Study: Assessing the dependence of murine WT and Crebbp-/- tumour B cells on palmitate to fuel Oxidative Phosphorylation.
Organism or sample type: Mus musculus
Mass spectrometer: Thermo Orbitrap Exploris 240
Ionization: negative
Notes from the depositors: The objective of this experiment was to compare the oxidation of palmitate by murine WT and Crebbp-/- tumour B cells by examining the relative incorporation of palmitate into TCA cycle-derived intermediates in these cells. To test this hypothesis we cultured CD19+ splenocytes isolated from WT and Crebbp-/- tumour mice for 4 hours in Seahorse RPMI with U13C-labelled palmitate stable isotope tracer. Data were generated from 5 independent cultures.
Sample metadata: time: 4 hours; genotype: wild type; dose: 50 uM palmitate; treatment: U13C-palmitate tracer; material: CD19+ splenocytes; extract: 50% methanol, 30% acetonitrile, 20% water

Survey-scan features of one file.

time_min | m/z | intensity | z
7.54 | 431.091 | 4.1e4 | -
7.54 | 506.125 | 3.9e4 | -
7.55 | 88.040 | 3.4e5 | -
7.55 | 359.119 | 2.8e5 | 1
7.55 | 337.091 | 1.7e5 | -
7.55 | 336.099 | 1.6e5 | 1
7.55 | 382.048 | 1.6e5 | -
7.55 | 547.168 | 9.2e4 | -
7.55 | 417.188 | 8.7e4 | -
7.55 | 130.062 | 7.7e4 | -
7.55 | 197.975 | 6.1e4 | -
7.55 | 277.059 | 6.1e4 | -
7.55 | 564.997 | 4.5e4 | -
7.55 | 353.007 | 3.7e4 | -
7.55 | 180.059 | 3.7e4 | -
7.57 | 482.092 | 3.0e5 | 1
7.57 | 239.140 | 2.6e5 | 1
7.57 | 361.007 | 2.2e5 | 1
7.57 | 206.010 | 2.1e5 | -
7.57 | 671.198 | 1.3e5 | -
7.57 | 629.089 | 8.4e4 | -
7.57 | 326.053 | 5.8e4 | -
7.57 | 463.093 | 5.5e4 | -
7.57 | 133.077 | 4.2e4 | -
7.57 | 438.984 | 3.6e4 | -
7.58 | 349.161 | 1.6e5 | 1
7.58 | 165.058 | 1.0e5 | -
7.58 | 218.010 | 1.0e5 | -
7.58 | 298.972 | 7.1e4 | -
7.58 | 693.180 | 6.8e4 | -
7.58 | 310.996 | 5.9e4 | -
7.58 | 341.150 | 5.9e4 | -
7.58 | 300.112 | 4.6e4 | -
7.58 | 216.088 | 3.8e4 | -
7.60 | 390.144 | 2.0e5 | 1
7.60 | 546.183 | 1.4e5 | -
7.60 | 248.057 | 7.9e4 | -
7.60 | 141.017 | 5.1e4 | -
7.61 | 172.958 | 6.3e5 | -
7.61 | 313.051 | 3.0e5 | -
